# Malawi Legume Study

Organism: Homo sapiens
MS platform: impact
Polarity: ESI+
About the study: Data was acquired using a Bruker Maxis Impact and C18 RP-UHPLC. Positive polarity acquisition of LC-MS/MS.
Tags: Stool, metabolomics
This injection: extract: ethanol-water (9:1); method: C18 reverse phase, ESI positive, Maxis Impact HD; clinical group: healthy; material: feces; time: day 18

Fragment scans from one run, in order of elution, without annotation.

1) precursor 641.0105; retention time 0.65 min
127.037|18,
295.198|18,
319.203|25,
336.891|33,
337.944|17,
344.984|22,
361.901|21,
375.231|22,
399.869|22,
400.432|41,
417.813|23,
425.681|31,
432.966|24,
440.951|25,
443.005|20,
455.991|22,
457.431|24,
464.679|25,
466.971|22,
468.365|21,
472.967|19,
473.991|19,
477.033|21,
485.387|18,
492.126|22,
513.185|21,
541.992|31,
552.292|25,
577.172|25,
580.062|17,
582.021|21,
592.964|19,
602.023|77,
610.704|22,
635.406|22,
641.005|100

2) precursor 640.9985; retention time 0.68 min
179.040|22,
200.977|25,
204.074|28,
267.933|25,
276.921|38,
288.932|34,
297.014|35,
304.304|29,
308.000|24,
316.001|29,
325.989|31,
334.954|22,
351.046|28,
381.025|35,
399.364|30,
414.952|24,
417.803|26,
419.170|28,
428.857|28,
442.143|27,
459.988|24,
460.884|34,
483.062|37,
492.909|31,
497.457|26,
498.911|22,
502.875|26,
509.053|31,
517.775|26,
528.201|22,
572.384|29,
579.963|30,
582.023|25,
602.023|100,
622.024|52,
640.995|28

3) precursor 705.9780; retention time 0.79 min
83.021|6,
84.960|6,
127.034|6,
139.038|4,
162.964|5,
167.004|4,
268.990|5,
336.046|4,
337.956|6,
352.896|5,
362.935|5,
373.078|6,
383.954|5,
390.918|6,
410.419|6,
433.937|4,
447.068|6,
456.036|8,
467.571|5,
472.438|5,
502.470|4,
508.787|5,
510.101|5,
548.121|5,
554.701|5,
591.999|6,
602.029|8,
617.110|7,
644.007|100,
645.012|13,
647.015|5,
667.332|5,
669.454|5,
672.660|8,
685.985|6,
705.983|31

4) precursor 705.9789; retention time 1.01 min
84.911|9,
204.091|6,
315.665|6,
353.397|6,
355.219|5,
367.113|6,
371.679|5,
407.834|6,
421.908|5,
423.067|6,
433.181|6,
476.782|5,
477.439|5,
490.460|8,
498.981|6,
509.130|6,
527.990|7,
535.197|6,
537.770|11,
553.941|7,
561.430|5,
562.038|5,
571.551|5,
572.919|6,
573.326|7,
577.985|8,
582.013|6,
594.985|7,
602.020|9,
614.215|8,
622.044|5,
622.884|5,
644.016|100,
645.014|37,
685.972|6,
705.975|31

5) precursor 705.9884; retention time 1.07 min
242.929|4,
248.914|6,
248.976|4,
282.008|6,
292.913|7,
320.891|7,
359.010|4,
366.137|6,
367.926|5,
380.353|5,
383.825|6,
394.145|5,
400.993|5,
409.151|4,
418.028|7,
431.877|4,
477.996|5,
534.209|6,
575.242|7,
580.569|5,
582.919|7,
599.130|7,
601.927|4,
602.030|11,
605.169|6,
606.787|5,
641.012|5,
643.952|14,
644.012|100,
644.892|5,
644.998|23,
647.097|4,
655.903|6,
665.977|5,
679.005|7,
704.420|4

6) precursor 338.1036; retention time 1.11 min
130.065|28,
154.944|12,
164.989|11,
167.011|12,
230.956|12,
269.936|13,
274.046|15,
282.926|12,
296.131|12,
305.055|11,
313.213|15,
314.132|10,
316.188|9,
321.315|11,
332.153|28,
335.781|11,
338.106|100

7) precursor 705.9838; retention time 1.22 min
199.026|5,
332.937|5,
337.114|4,
360.398|4,
430.840|6,
500.025|4,
518.711|7,
524.226|4,
524.813|5,
542.936|8,
562.015|9,
581.886|5,
587.140|4,
602.024|15,
603.060|6,
604.429|4,
605.903|8,
610.940|9,
615.442|5,
619.987|6,
622.037|6,
622.484|6,
624.696|4,
630.256|4,
641.004|5,
643.911|4,
644.011|100,
644.725|5,
644.924|6,
644.986|12,
645.025|25,
647.231|4,
666.961|4,
667.956|4,
668.014|5,
704.047|5

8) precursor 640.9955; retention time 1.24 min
236.967|14,
249.928|18,
284.940|17,
292.001|17,
308.991|17,
332.838|17,
338.084|24,
345.143|17,
346.899|14,
349.016|15,
359.250|15,
400.262|16,
414.902|26,
420.467|17,
421.375|16,
435.983|16,
461.194|23,
463.163|17,
468.342|19,
481.908|27,
501.987|16,
511.995|17,
517.996|21,
529.481|27,
536.893|15,
537.993|16,
559.991|20,
582.026|16,
602.026|100,
613.992|17,
617.975|23,
638.960|15,
640.997|66

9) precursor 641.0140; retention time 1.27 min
157.102|61,
204.850|57,
228.899|43,
305.068|59,
306.188|43,
312.997|52,
317.929|43,
328.903|45,
332.896|45,
344.047|59,
371.994|68,
373.833|57,
398.966|36,
427.108|50,
437.167|52,
462.510|45,
467.532|100,
477.830|43,
502.920|84,
504.861|50,
538.015|39,
539.982|45,
544.657|43,
550.141|64,
582.020|77,
602.027|52,
603.045|36,
608.841|55,
624.052|39,
632.159|48

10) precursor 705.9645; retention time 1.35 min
167.999|5,
219.021|4,
254.930|4,
284.944|4,
285.180|7,
329.966|5,
339.211|4,
345.293|6,
354.680|5,
372.842|5,
374.939|5,
406.864|8,
422.027|5,
449.267|6,
451.918|6,
467.945|8,
477.373|6,
501.085|4,
542.001|6,
553.466|6,
562.000|5,
586.482|6,
602.024|11,
619.973|5,
622.023|4,
623.034|5,
626.131|6,
634.689|5,
644.014|100,
644.965|8,
645.004|5,
646.012|7,
664.446|5,
681.959|6,
685.987|5,
688.013|5

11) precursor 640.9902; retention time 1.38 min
132.042|17,
139.927|16,
153.070|17,
227.928|23,
246.922|18,
253.978|20,
272.796|26,
290.912|18,
296.936|17,
336.843|25,
373.961|18,
377.127|18,
382.246|25,
391.927|20,
393.971|17,
418.079|18,
435.982|26,
439.512|23,
455.957|17,
468.922|17,
472.059|19,
480.809|32,
499.928|21,
518.011|31,
519.629|17,
521.312|21,
538.006|34,
552.596|26,
568.755|17,
582.025|21,
591.991|32,
601.886|20,
602.028|100,
617.958|17,
621.445|23,
622.008|17

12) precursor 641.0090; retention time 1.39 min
183.945|20,
212.922|19,
230.971|17,
240.065|22,
241.755|18,
268.927|20,
269.940|16,
281.940|19,
316.944|16,
320.020|18,
331.223|28,
351.968|26,
353.938|20,
361.905|21,
386.275|21,
415.981|19,
418.815|18,
447.925|18,
455.986|18,
479.058|16,
500.694|17,
516.121|32,
519.606|31,
521.448|17,
541.180|16,
541.981|16,
559.023|17,
562.023|16,
572.326|24,
579.969|17,
582.019|20,
582.422|19,
602.019|100,
603.016|16,
633.556|17,
639.397|16

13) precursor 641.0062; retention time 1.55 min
87.056|31,
198.935|27,
233.066|21,
245.904|22,
271.928|18,
274.926|21,
288.927|26,
306.003|17,
317.836|22,
326.384|21,
330.724|36,
339.926|25,
355.028|21,
355.137|19,
370.847|18,
398.808|23,
434.979|22,
441.975|28,
449.004|17,
466.992|26,
489.420|21,
500.020|24,
509.041|43,
524.956|26,
580.100|27,
582.055|28,
584.109|19,
602.016|100,
603.035|22,
622.048|22,
627.834|19

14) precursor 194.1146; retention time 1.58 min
82.929|8,
131.975|5,
135.043|58,
162.055|12,
170.971|12,
185.000|7,
194.119|100

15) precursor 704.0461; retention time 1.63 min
80.947|7,
82.943|6,
84.912|8,
84.963|12,
203.085|7,
238.076|7,
282.031|8,
337.213|8,
360.020|10,
361.982|6,
391.087|7,
441.413|8,
518.007|7,
532.917|5,
540.991|9,
563.700|7,
570.764|6,
576.144|8,
578.990|7,
593.988|9,
603.026|9,
622.023|9,
623.042|7,
625.402|8,
637.974|5,
643.897|8,
644.005|100,
644.861|7,
645.011|16,
647.020|6,
655.533|6,
664.074|7,
665.254|6,
672.921|10,
689.262|6,
697.994|7

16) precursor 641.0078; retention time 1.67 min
105.029|13,
196.941|17,
264.997|12,
285.056|13,
289.940|25,
292.934|15,
329.945|15,
331.182|19,
331.923|12,
331.964|13,
342.104|12,
387.991|12,
389.466|16,
418.311|16,
430.894|22,
480.024|12,
482.836|16,
504.277|20,
505.328|15,
538.943|18,
542.015|15,
552.133|16,
554.943|17,
562.021|12,
575.672|20,
576.807|16,
582.029|12,
587.929|19,
593.407|12,
601.906|13,
601.977|12,
602.027|68,
603.040|16,
608.483|14,
614.738|12,
640.999|100

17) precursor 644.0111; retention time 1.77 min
191.958|2,
229.922|2,
268.129|2,
269.935|1,
287.954|3,
312.940|2,
319.240|3,
338.210|2,
359.962|3,
361.444|2,
378.050|2,
424.001|3,
444.049|2,
450.958|2,
484.407|2,
493.669|2,
502.011|2,
513.968|2,
521.867|2,
529.839|1,
532.944|2,
536.955|2,
538.863|2,
546.657|2,
562.011|1,
562.799|2,
564.594|2,
594.514|1,
597.066|2,
599.945|2,
602.038|5,
640.944|2,
641.008|11,
641.502|2,
644.011|100

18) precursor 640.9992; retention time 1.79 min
170.993|31,
189.014|29,
215.026|50,
301.017|53,
311.001|27,
313.196|36,
318.997|30,
332.941|29,
339.954|30,
357.899|41,
379.232|47,
394.916|27,
416.933|27,
417.972|30,
441.151|50,
453.978|37,
479.839|30,
481.888|37,
483.964|41,
484.107|30,
507.993|60,
524.066|30,
544.534|34,
550.304|47,
557.002|34,
558.023|39,
575.421|40,
582.018|37,
601.977|39,
602.025|39,
604.034|26,
613.060|27,
622.037|34,
624.941|30,
626.689|37,
641.001|100

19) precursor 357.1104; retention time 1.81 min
109.102|5,
123.041|28,
124.048|12,
132.928|4,
137.063|6,
139.039|11,
140.025|5,
147.044|6,
157.032|5,
157.050|13,
165.054|100,
165.109|8,
166.062|5,
167.061|4,
175.058|5,
178.010|7,
209.094|6,
276.949|6,
278.898|6,
285.069|5,
286.062|5,
304.185|8,
305.850|5,
329.198|6,
335.188|5,
339.109|7,
340.220|4,
341.134|4,
345.227|4,
354.955|6,
355.206|7,
355.289|8

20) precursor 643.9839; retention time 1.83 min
188.991|16,
225.971|19,
243.902|27,
245.940|22,
247.933|23,
317.183|21,
318.054|28,
324.900|22,
325.209|20,
330.088|24,
342.091|39,
348.930|34,
368.959|19,
418.974|21,
433.980|15,
435.976|20,
460.876|14,
466.970|16,
480.070|20,
497.992|39,
507.243|16,
510.981|25,
521.937|14,
538.074|22,
562.017|21,
581.049|24,
583.082|18,
594.034|29,
601.865|20,
602.012|34,
619.447|22,
620.478|18,
635.918|17,
641.008|100,
641.369|19,
641.499|28

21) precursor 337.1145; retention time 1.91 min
130.049|54,
130.063|57,
131.057|50,
183.082|34,
216.995|38,
217.056|34,
219.155|39,
220.078|39,
232.956|38,
235.973|48,
238.056|52,
265.068|73,
267.900|41,
287.048|100,
292.945|34,
313.194|29,
315.902|36,
316.835|45,
321.139|38,
334.013|30,
335.105|39

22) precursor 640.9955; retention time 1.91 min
157.025|17,
163.005|12,
229.910|18,
250.932|14,
272.930|15,
275.120|12,
337.204|15,
349.222|12,
361.116|17,
378.234|20,
399.959|18,
417.095|13,
420.246|23,
448.422|19,
478.901|12,
480.223|19,
480.857|15,
492.123|31,
502.674|18,
539.980|20,
544.755|27,
544.940|28,
548.703|29,
562.008|18,
565.970|14,
567.963|12,
574.814|16,
598.913|15,
602.015|100,
605.170|13,
606.930|18,
615.077|12,
641.005|83

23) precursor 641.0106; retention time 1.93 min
133.073|20,
144.071|20,
168.071|12,
227.927|28,
244.927|12,
260.955|13,
266.955|18,
281.079|16,
321.184|19,
322.963|13,
332.965|13,
339.236|32,
352.055|14,
363.954|14,
399.808|16,
413.259|14,
413.971|13,
426.969|18,
459.882|13,
464.176|13,
491.145|17,
507.215|15,
518.009|19,
520.003|19,
524.997|20,
542.849|13,
552.004|13,
557.940|13,
559.108|13,
563.467|13,
582.030|16,
597.963|13,
602.025|46,
612.868|18,
638.377|17,
641.007|100

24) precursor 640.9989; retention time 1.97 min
171.953|38,
193.106|38,
208.971|64,
232.921|36,
242.939|36,
244.927|38,
248.985|36,
255.930|41,
317.055|38,
332.976|43,
337.189|41,
339.065|36,
363.263|57,
371.973|36,
373.966|36,
380.997|40,
402.989|38,
435.174|55,
447.881|48,
478.906|53,
486.758|66,
499.026|41,
499.972|40,
502.017|45,
516.457|50,
528.002|36,
532.160|47,
541.000|50,
563.299|52,
573.186|55,
574.922|38,
579.292|52,
590.585|41,
591.441|40,
601.998|67,
602.034|100

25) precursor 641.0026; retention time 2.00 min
226.921|15,
232.973|10,
250.028|14,
251.962|15,
283.031|10,
284.157|9,
284.945|9,
287.858|16,
297.917|14,
330.856|9,
342.233|11,
369.240|9,
374.837|11,
379.002|10,
382.191|13,
391.032|9,
410.923|9,
414.980|16,
448.419|14,
485.103|11,
492.110|13,
493.154|10,
522.457|10,
523.765|10,
527.279|10,
539.876|9,
541.007|9,
564.012|9,
565.062|14,
585.260|10,
595.864|10,
602.014|22,
610.142|10,
622.030|14,
638.510|10,
641.011|100

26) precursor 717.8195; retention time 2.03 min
84.041|11,
91.041|8,
116.069|7,
138.057|25,
168.067|35,
181.101|10,
204.087|100,
206.083|9,
237.124|8,
241.039|11,
250.961|10,
262.118|12,
316.144|10,
355.176|9,
366.143|60,
367.145|8,
387.115|8,
408.008|9,
425.384|8,
437.991|8,
457.921|8,
461.909|8,
515.011|11,
554.040|9,
554.643|9,
555.765|12,
587.604|8,
595.898|9,
610.456|11,
621.926|10,
622.028|18,
657.013|8,
661.086|8,
666.731|8,
704.362|9,
704.407|11

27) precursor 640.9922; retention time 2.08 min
83.019|20,
149.093|15,
157.031|17,
182.970|15,
188.910|14,
212.917|15,
267.824|24,
297.996|20,
349.116|14,
353.958|24,
404.086|19,
407.132|15,
414.470|22,
447.878|18,
448.999|15,
454.912|16,
460.674|24,
473.913|18,
474.816|14,
494.526|15,
497.994|17,
502.010|25,
518.007|24,
534.451|15,
540.005|29,
555.156|22,
579.939|15,
582.019|37,
584.107|17,
597.123|15,
602.027|77,
603.108|14,
608.635|14,
622.023|22,
637.957|22,
640.999|100

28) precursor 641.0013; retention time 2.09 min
147.048|21,
168.001|16,
169.133|13,
185.952|16,
246.025|13,
246.912|14,
247.929|14,
290.858|16,
311.206|13,
313.941|12,
314.215|13,
320.201|21,
327.954|15,
330.955|15,
331.932|14,
350.889|18,
367.885|16,
378.859|14,
387.154|14,
415.972|18,
425.181|16,
459.992|14,
460.755|23,
463.043|17,
538.018|14,
541.012|13,
557.299|20,
559.941|13,
566.193|22,
568.379|18,
589.216|14,
602.046|45,
617.915|14,
621.943|15,
622.024|23,
641.010|100

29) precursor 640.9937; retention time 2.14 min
135.012|19,
226.920|15,
265.897|26,
271.026|16,
280.917|18,
313.826|15,
318.007|21,
330.216|16,
343.081|15,
348.065|18,
354.009|28,
361.420|18,
425.909|20,
459.987|15,
469.042|17,
473.548|18,
474.036|22,
478.028|17,
483.773|19,
487.099|15,
513.040|18,
517.471|31,
522.085|20,
534.876|21,
535.588|19,
540.524|18,
560.215|15,
569.134|17,
569.949|15,
576.315|21,
582.015|37,
602.019|98,
603.029|15,
617.986|18,
622.018|24,
640.999|100

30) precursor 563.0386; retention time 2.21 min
109.032|5,
120.068|4,
271.029|11,
271.990|3,
273.029|4,
293.013|100,
293.069|3,
294.014|19,
295.010|9,
295.115|3,
308.900|4,
311.022|4,
316.986|4,
345.005|6,
352.129|4,
363.008|4,
410.912|3

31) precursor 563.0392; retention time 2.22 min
116.080|3,
155.973|4,
156.010|6,
186.059|3,
213.079|3,
271.037|8,
273.027|4,
287.144|3,
292.972|3,
293.016|100,
294.022|16,
295.010|11,
296.026|4,
311.023|12,
317.035|3,
334.033|6,
345.004|5,
349.007|4,
445.111|4,
446.981|3,
500.030|3,
508.003|3

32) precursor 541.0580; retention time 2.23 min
152.028|3,
156.011|35,
175.104|3,
246.013|3,
255.037|4,
270.977|4,
271.033|100,
272.030|14,
273.030|11,
302.977|4,
304.845|3,
311.099|4,
344.999|4,
360.982|4,
380.077|4,
444.437|3,
483.109|3,
483.267|4

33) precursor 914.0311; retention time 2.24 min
145.864|11,
231.164|8,
249.974|8,
253.988|8,
271.034|12,
293.017|100,
293.055|8,
294.017|7,
295.021|15,
311.022|9,
427.513|8,
434.458|9,
435.058|12,
461.936|8,
464.994|10,
475.035|9,
517.294|13,
548.722|9,
579.984|8,
589.523|7,
589.805|7,
623.028|7,
633.022|7,
644.013|10,
661.010|10,
678.021|8,
678.654|8,
689.419|7,
699.982|7,
707.930|7,
714.986|9,
730.683|10,
783.369|13,
783.618|11,
835.556|8,
879.338|8

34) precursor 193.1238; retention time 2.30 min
105.076|15,
120.082|38,
125.060|14,
133.105|28,
135.045|100,
138.038|27,
143.107|17,
144.004|13,
151.034|15,
161.060|11,
169.061|15,
175.115|12,
178.039|11,
182.025|23,
193.120|38

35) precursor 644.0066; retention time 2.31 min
131.088|3,
147.108|3,
207.021|4,
236.106|5,
267.937|4,
302.967|6,
303.187|5,
326.080|3,
347.094|4,
356.901|4,
384.959|4,
391.125|4,
411.044|5,
430.228|4,
440.200|5,
442.954|5,
444.095|4,
444.994|5,
450.074|4,
457.992|4,
496.495|5,
524.196|5,
561.017|4,
563.178|4,
566.086|5,
581.671|4,
582.027|4,
602.023|11,
603.018|8,
603.067|3,
608.252|5,
617.907|3,
622.021|4,
640.977|4,
641.019|6,
644.015|100

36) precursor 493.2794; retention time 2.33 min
91.036|8,
97.028|6,
124.059|6,
128.043|7,
129.134|7,
149.059|6,
159.093|7,
161.004|6,
162.085|7,
169.067|9,
185.087|7,
204.092|9,
213.050|7,
251.086|10,
269.077|6,
276.176|6,
276.314|10,
280.103|11,
310.940|7,
323.058|11,
348.149|8,
357.669|10,
363.086|10,
368.194|11,
371.068|8,
376.053|8,
381.709|10,
393.144|7,
413.737|7,
419.190|6,
421.093|16,
436.953|7,
459.996|10,
464.245|10,
491.595|11,
493.281|100

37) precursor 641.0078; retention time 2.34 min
168.863|24,
197.104|29,
238.975|23,
243.953|19,
247.930|27,
278.061|27,
286.947|20,
289.001|22,
292.130|21,
332.934|18,
351.233|18,
365.103|22,
371.972|20,
378.152|25,
433.360|32,
443.145|21,
452.858|22,
455.979|29,
459.897|21,
464.050|26,
475.110|21,
479.002|25,
510.197|22,
524.942|32,
535.212|25,
539.005|19,
541.167|20,
545.228|22,
560.708|23,
594.443|21,
596.987|20,
597.544|19,
601.209|29,
602.021|100,
634.007|22,
636.105|20

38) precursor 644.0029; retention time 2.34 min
184.968|3,
204.970|4,
211.977|3,
232.938|3,
249.118|3,
250.857|3,
251.291|3,
267.095|4,
302.892|3,
313.043|3,
315.189|3,
318.949|3,
340.033|4,
348.015|6,
351.788|8,
380.872|4,
382.961|4,
388.895|5,
389.136|3,
393.928|5,
398.044|5,
414.979|3,
454.156|3,
455.989|5,
458.227|4,
503.882|5,
521.108|6,
532.383|5,
539.989|3,
590.084|3,
602.017|16,
604.149|3,
623.025|4,
641.004|16,
641.233|4,
644.006|100

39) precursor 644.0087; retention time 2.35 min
140.919|2,
185.956|2,
244.968|2,
256.133|3,
258.987|2,
284.961|2,
296.000|2,
297.926|2,
311.950|2,
332.817|2,
332.964|2,
337.108|2,
351.949|2,
387.975|2,
424.043|2,
437.532|2,
443.006|2,
482.969|2,
483.744|2,
501.139|2,
504.538|2,
508.464|2,
561.999|2,
563.124|2,
568.987|2,
583.641|2,
602.025|7,
608.087|2,
623.025|2,
637.517|2,
641.011|14,
641.212|2,
641.512|9,
641.989|2,
642.019|2,
644.011|100

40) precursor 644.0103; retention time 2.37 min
247.024|3,
247.936|3,
287.058|6,
287.939|3,
290.930|3,
306.949|3,
309.034|4,
310.034|5,
310.926|3,
332.019|4,
341.164|3,
373.362|4,
386.873|4,
393.977|4,
415.037|3,
422.859|3,
450.939|3,
465.178|4,
466.474|4,
495.111|3,
518.008|5,
542.652|4,
574.650|3,
582.002|4,
602.020|15,
607.902|3,
622.038|6,
623.043|3,
635.329|3,
640.951|5,
641.015|18,
641.501|8,
641.843|3,
641.883|3,
642.000|4,
644.016|100
